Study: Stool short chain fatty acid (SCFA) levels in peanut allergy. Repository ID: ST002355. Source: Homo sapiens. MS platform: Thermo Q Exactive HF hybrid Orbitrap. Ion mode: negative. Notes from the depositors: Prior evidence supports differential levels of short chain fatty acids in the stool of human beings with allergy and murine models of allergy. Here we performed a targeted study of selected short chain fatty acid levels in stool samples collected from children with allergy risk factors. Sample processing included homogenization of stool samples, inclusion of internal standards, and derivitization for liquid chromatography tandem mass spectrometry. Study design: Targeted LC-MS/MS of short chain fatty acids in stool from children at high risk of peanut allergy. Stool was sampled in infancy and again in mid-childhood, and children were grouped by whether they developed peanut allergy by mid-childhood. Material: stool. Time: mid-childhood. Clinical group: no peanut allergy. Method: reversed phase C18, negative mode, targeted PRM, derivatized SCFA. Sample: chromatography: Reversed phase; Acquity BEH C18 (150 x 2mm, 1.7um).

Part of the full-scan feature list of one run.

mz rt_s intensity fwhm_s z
187.9339 550 6.8e3 11 -
191.9313 550 6.4e3 5 -
433.8371 550 4.9e3 17 -
235.8616 550 1.3e4 4 -
199.8987 550 9.0e3 5 -
330.8994 550 2.1e4 60 -
451.1143 550 1.1e4 3 -
269.9064 550 6.9e3 58 -
334.8808 550 6.1e3 29 -
174.9140 550 2.4e4 13 -
295.8819 550 5.6e3 12 -
275.9062 550 5.5e3 4 -
249.9048 550 5.5e3 3 -
274.8859 550 5.4e3 29 -
294.9854 551 1.2e4 58 -
180.9291 551 1.1e4 5 -
338.0297 551 1.0e4 2 -
408.2243 551 6.6e3 1 -
176.8835 551 6.5e3 35 -
301.9345 551 6.1e3 5 -
159.9383 551 5.9e3 13 -
173.1177 551 5.7e3 17 -
280.9384 551 5.6e3 2 -
342.8732 551 5.2e3 11 -
304.0917 551 3.2e4 3 -
449.0145 551 1.7e4 3 -
261.9198 551 6.7e3 2 -
473.2158 551 6.6e3 2 -
316.0303 551 8.0e3 3 -
354.0404 551 6.8e3 2 -
336.9903 551 5.9e3 2 -
220.9127 551 4.9e3 5 -
160.9347 552 1.6e4 50 -
318.0284 552 8.8e3 2 -
370.9980 552 7.7e3 2 -
157.0862 552 5.3e3 2 -
282.1097 552 3.0e4 3 -
381.0270 552 1.1e4 3 -
350.8587 552 8.3e3 36 -
284.0789 552 5.6e3 1 -
192.9706 552 4.9e3 1 -
370.8870 552 1.4e4 59 -
201.9057 552 1.1e4 22 -
261.8511 552 2.4e4 59 -
350.0973 552 1.6e4 4 -
298.1565 552 1.5e4 23 -
356.8309 552 9.0e3 4 -
248.8907 552 4.9e3 3 -
482.2725 553 2.4e4 2 -
385.9393 553 1.1e4 9 -
229.8741 553 1.1e4 59 -
464.8788 553 9.5e3 50 -
182.9454 553 8.5e3 12 -
212.9106 553 8.0e3 5 -
215.0096 553 8.0e3 2 -
370.0256 553 2.4e4 2 -
337.0575 553 2.3e4 6 -
286.9083 554 2.6e4 2 -
456.0757 555 2.9e4 4 -
386.0890 555 2.7e4 4 -
388.0884 555 3.2e4 5 -
277.1844 555 2.9e4 39 -
359.8715 555 2.4e4 77 -
352.0808 555 2.1e4 2 -
345.0857 556 2.6e4 5 -
298.9436 556 2.3e4 13 -
362.8760 556 2.0e4 65 -
224.9991 556 2.3e4 65 -
174.9966 557 2.7e4 9 -
370.0257 557 2.5e4 2 -
443.8659 557 2.4e4 65 -
385.0908 558 2.0e4 2 -
302.8994 558 2.0e4 13 -
182.9768 558 1.7e4 13 -
154.9953 558 1.4e4 12 -
196.9407 558 1.1e4 6 -
163.9406 558 9.8e3 9 -
215.0095 558 2.5e4 1 -
343.0428 558 2.0e4 2 -
222.0882 558 1.9e4 1 -
154.9897 558 8.6e3 12 -
436.8775 558 1.6e4 12 -
279.9548 558 1.2e4 7 -
482.2724 559 2.5e4 3 -
350.0972 559 2.2e4 3 -
341.0452 559 2.0e4 2 -
190.9467 559 1.9e4 12 -
180.9229 559 1.0e4 12 -
174.9257 559 8.5e3 5 -
424.8187 559 8.1e3 11 -
272.9445 559 7.8e3 2 -
309.8702 559 7.8e3 2 -
411.8551 559 7.2e3 6 -
481.8773 559 6.0e3 5 -
324.8591 559 5.8e3 10 -
181.9313 559 1.9e4 13 -
308.9165 559 1.8e4 13 -
488.8291 559 1.2e4 11 -
403.8789 559 1.1e4 11 -
370.9981 559 9.7e3 2 -
224.9212 559 8.9e3 11 -
243.1797 559 6.9e3 3 -
275.9062 559 4.9e3 7 -
240.9109 559 9.2e3 10 -
447.1879 559 8.1e3 2 -
254.7492 559 7.5e3 1 -
386.8629 559 6.0e3 3 -
178.8148 560 1.8e4 11 -
255.9220 560 8.1e3 10 -
227.9667 560 6.3e3 1 -
473.2161 560 4.9e3 2 -
334.9928 560 2.5e4 4 -
381.0269 560 1.5e4 3 -
208.0612 560 1.2e4 11 -
376.9042 560 9.7e3 11 -
388.8918 560 8.1e3 10 -
334.0032 560 7.9e3 2 -
318.0284 560 7.7e3 2 -
433.0940 560 2.8e4 2 -
401.9259 560 1.7e4 12 -
327.9742 560 1.3e4 11 -
336.9904 560 8.1e3 3 -
308.1255 560 8.0e3 3 -
351.9011 560 7.0e3 11 -
234.1581 560 5.9e3 10 -
469.0709 560 4.9e3 2 -
449.0145 560 2.2e4 3 -
252.9967 560 1.3e4 11 -
338.0297 560 9.6e3 2 -
267.8482 560 7.6e3 10 -
355.8556 560 6.8e3 4 -
155.0305 560 5.8e3 10 -
156.8943 560 5.5e3 2 -
219.9310 560 5.2e3 4 -
248.8905 560 5.0e3 3 -
185.0062 560 4.9e3 8 -
234.9118 561 2.6e4 13 -
329.8388 561 1.2e4 11 -
333.8949 561 5.3e3 2 -
220.9126 561 5.2e3 2 -
366.8879 561 5.0e3 4 -
352.8725 561 5.0e3 8 -
273.1710 561 6.8e3 3 -
204.9365 561 6.4e3 5 -
340.2035 561 5.3e3 4 -
276.9799 561 5.1e3 3 -
261.8511 561 2.3e4 13 -
326.1880 561 2.0e4 11 -
235.8611 561 1.4e4 5 -
339.8849 561 9.7e3 11 -
321.9041 561 8.5e3 10 -
152.9246 561 7.1e3 9 -
173.9440 561 6.9e3 10 -
166.9547 561 6.5e3 8 -
207.8772 561 6.2e3 4 -
234.9342 561 6.2e3 10 -
415.8670 561 5.6e3 8 -
290.8736 561 5.4e3 4 -
280.9387 561 5.3e3 3 -
247.9237 561 1.6e4 11 -
390.8749 561 1.3e4 11 -
309.8568 561 1.1e4 11 -
152.0344 561 8.9e3 11 -
265.9108 561 7.9e3 9 -
193.9317 561 6.6e3 10 -
392.8701 561 6.6e3 10 -
271.9021 561 5.6e3 3 -
173.1177 561 4.8e3 3 -
380.9232 561 4.8e3 7 -
226.9178 562 1.3e4 13 -
246.9651 562 9.3e3 10 -
374.1726 562 8.9e3 5 -
261.8925 562 6.8e3 9 -
416.8473 562 5.2e3 2 -
174.9967 562 2.2e4 6 -
187.0970 562 1.5e4 13 -
305.9179 562 1.4e4 10 -
369.9059 562 1.0e4 10 -
197.9398 562 9.6e3 12 -
466.8746 562 4.8e3 5 -
215.8682 562 2.5e4 10 -
495.8466 562 7.5e3 10 -
273.9236 562 7.0e3 9 -
430.8616 562 6.6e3 10 -
334.8809 562 5.3e3 4 -
311.8521 562 4.9e3 1 -
215.9299 563 2.0e4 3 -
217.9279 563 1.9e4 3 -
189.9206 563 1.4e4 12 -
235.9907 563 1.3e4 6 -
194.0566 563 1.2e4 12 -
181.9169 563 8.2e3 11 -
199.8985 563 7.0e3 7 -
318.9525 563 6.8e3 7 -
210.9297 563 5.6e3 3 -
321.1572 563 5.0e3 3 -
207.8364 563 1.2e4 10 -
287.9058 563 7.9e3 10 -
299.1492 563 5.6e3 9 -
360.9748 563 5.5e3 3 -
343.9063 563 2.2e4 13 -
217.8653 563 1.7e4 10 -
205.8393 563 1.4e4 11 -
399.9203 563 1.3e4 11 -
197.9226 563 7.9e3 10 -
316.8876 563 7.8e3 9 -
245.0942 563 7.4e3 3 -
209.9186 563 6.7e3 10 -
243.0111 563 5.9e3 5 -
309.8703 563 5.6e3 7 -
191.0708 563 5.5e3 4 -
379.8212 563 5.3e3 2 -
248.8870 563 5.3e3 8 -
210.9295 563 5.0e3 2 -
174.9155 563 1.1e4 3 -
382.8619 563 6.8e3 10 -
342.2136 563 6.6e3 4 -
389.8921 563 6.4e3 9 -
354.9576 563 6.0e3 10 -
388.8793 563 5.9e3 5 -
198.9222 563 4.9e3 3 -
235.8635 564 7.9e3 3 -
180.9305 564 6.0e3 3 -
275.8799 564 2.4e4 14 -
461.0384 564 5.8e3 2 -
159.1019 564 5.4e3 5 -
207.9843 564 5.1e3 10 -
164.8965 564 5.0e3 6 -
445.0732 564 3.2e4 3 1
477.0110 564 1.1e4 3 -
435.0443 564 6.3e3 1 -
435.8944 564 6.1e3 3 -
428.9786 564 5.3e3 2 -
430.9763 564 5.1e3 1 -
185.9155 565 1.3e4 12 -
334.1412 565 8.9e3 3 -
292.9092 565 8.8e3 11 -
476.0026 565 8.3e3 3 -
356.8311 565 8.3e3 10 -
209.9210 565 7.2e3 10 -
286.9124 565 7.2e3 10 -
332.0772 565 1.6e4 3 -
467.0551 565 7.7e3 3 -
339.9120 565 6.8e3 7 -
413.1222 565 6.7e3 2 -
475.8602 565 5.2e3 1 -
460.8574 565 4.8e3 8 -
182.8994 565 1.2e4 11 -
174.0014 565 5.8e3 8 -
433.8371 565 5.0e3 5 -
256.9551 565 1.7e4 12 -
241.8824 565 1.1e4 11 -
464.8789 565 9.8e3 11 -
323.9095 565 7.3e3 10 -
250.1449 566 8.7e3 10 -
325.8625 566 8.7e3 10 -
201.9057 566 1.2e4 9 -
321.9428 566 6.2e3 10 -
207.8778 566 4.9e3 4 -
297.9010 566 1.8e4 12 -
165.8936 566 1.3e4 10 -
202.9606 566 5.3e3 10 -
174.9975 567 1.7e4 3 -
417.1171 567 1.3e4 2 -
173.0813 567 9.0e3 11 -
282.9538 567 8.6e3 10 -
181.0168 567 8.5e3 3 -
230.8869 567 7.3e3 10 -
245.2298 567 6.0e3 3 -
387.8765 567 5.1e3 3 -
340.2036 567 5.1e3 5 -
386.8627 567 5.0e3 6 -
420.8418 567 2.0e4 14 -
463.0782 567 2.6e4 3 1
174.9144 567 2.0e4 1 -
265.8901 567 1.4e4 11 -
250.9648 567 1.1e4 11 -
393.1724 567 9.5e3 11 -
221.9026 567 9.4e3 8 -
407.8727 567 7.9e3 9 -
377.8442 567 7.0e3 10 -
385.8804 567 5.1e3 3 -
176.8166 567 1.4e4 4 -
222.9615 567 8.6e3 11 -
296.8905 567 7.8e3 11 -
428.0982 567 6.9e3 3 -
293.8851 568 1.2e4 10 -
343.8674 568 1.1e4 12 -
324.8825 568 9.6e3 11 -
201.9320 568 6.2e3 10 -
214.0184 568 4.9e3 3 -
374.9069 568 2.6e4 13 -
160.9347 568 2.0e4 12 -
232.9318 568 1.6e4 12 -
235.9917 568 1.2e4 4 -
196.9214 568 1.2e4 12 -
277.9144 568 1.1e4 9 -
244.9396 568 7.5e3 9 -
363.8698 568 6.2e3 10 -
274.8859 568 6.2e3 8 -
420.8601 568 5.9e3 7 -
298.8875 568 5.9e3 2 -
334.8809 568 5.7e3 5 -
451.1146 568 5.2e3 3 -
219.9499 569 1.7e4 11 -
180.9294 569 9.7e3 2 -
199.9359 569 8.0e3 10 -
360.9747 569 5.3e3 4 -
257.9191 569 1.2e4 12 -
227.1288 569 9.1e3 3 -
170.9847 569 2.0e4 13 -
323.1555 569 1.4e4 2 -
485.2915 569 1.2e4 1 -
303.1159 570 2.0e4 2 -
365.9850 570 1.6e4 2 -
164.9563 570 2.9e4 13 -
174.9963 570 2.2e4 5 -
315.1393 571 3.0e4 5 -
363.9883 571 3.0e4 6 -
379.9224 571 3.1e4 5 -
174.9140 571 2.9e4 6 -
278.0937 571 2.9e4 3 -
350.9239 571 2.2e4 2 -
340.0089 571 2.0e4 6 -
382.0505 572 3.1e4 5 -
369.0811 572 2.5e4 5 -
394.8915 572 2.0e4 6 -
303.1165 572 3.2e4 3 -
320.8864 572 2.2e4 5 -
304.0916 574 2.8e4 3 -
281.1373 574 1.6e4 4 -
174.9144 574 2.4e4 4 -
176.8166 575 1.7e4 3 -
429.1533 575 1.5e4 2 -
168.0294 575 1.3e4 2 -
332.9951 575 1.1e4 2 -
181.0159 575 7.7e3 2 -
366.9311 575 9.5e3 14 -
196.9407 575 8.7e3 22 -
187.9338 575 8.2e3 2 -
334.9930 575 7.9e3 1 -
228.9634 575 5.9e3 8 -
290.9494 575 5.0e3 18 -
215.0095 575 2.1e4 2 -
178.8147 575 1.6e4 6 -
180.9229 575 9.4e3 3 -
199.8985 575 7.9e3 6 -
202.9606 575 7.6e3 13 -
322.9046 575 7.1e3 3 -
444.8916 575 7.0e3 12 -
199.9359 575 6.8e3 27 -
194.9662 575 6.6e3 3 -
336.1760 575 6.1e3 3 -
207.8778 575 6.0e3 8 -
287.9129 575 5.8e3 5 -
166.9258 575 5.1e3 3 -
235.8619 575 1.3e4 8 -
180.8121 575 6.4e3 2 -
181.0500 575 6.3e3 3 -
248.8909 575 5.0e3 6 -
482.8779 576 6.3e3 17 -
355.8556 576 5.3e3 12 -
227.1287 576 1.4e4 3 -
199.0020 576 5.7e3 21 -
311.8522 576 5.0e3 6 -
154.9179 576 6.1e3 53 -
308.1565 577 1.3e4 8 -
230.8999 577 5.8e3 20 -
334.9117 577 7.5e3 15 -
489.8716 577 5.4e3 17 -
151.0392 577 1.2e4 16 -
339.9097 577 7.1e3 5 -
317.8925 577 5.0e3 8 -
174.9973 578 1.8e4 5 -
181.0164 578 8.5e3 3 -
198.9220 578 5.9e3 2 -
273.9235 578 7.6e3 33 -
166.0138 578 5.8e3 4 -
252.9239 578 2.7e4 5 -
190.9467 578 2.2e4 24 -
171.9801 578 1.0e4 4 -
254.9211 578 7.3e3 5 -
395.1062 578 6.4e3 5 -
344.9793 578 5.0e3 3 -
156.8945 579 5.5e3 2 -
174.9140 579 2.0e4 7 -
318.0621 579 8.8e3 5 -
415.8671 579 6.1e3 2 -
334.8808 579 4.9e3 4 -
174.9974 580 1.7e4 2 -
263.8896 580 6.4e3 16 -
339.9114 580 6.0e3 5 -
180.9289 580 9.2e3 7 -
298.8876 580 6.2e3 4 -
240.9028 580 5.1e3 2 -
272.9544 580 5.0e3 9 -
277.9067 580 5.0e3 4 -
435.8945 580 4.9e3 4 -
259.0684 580 5.4e3 3 -
183.9126 580 5.2e3 8 -
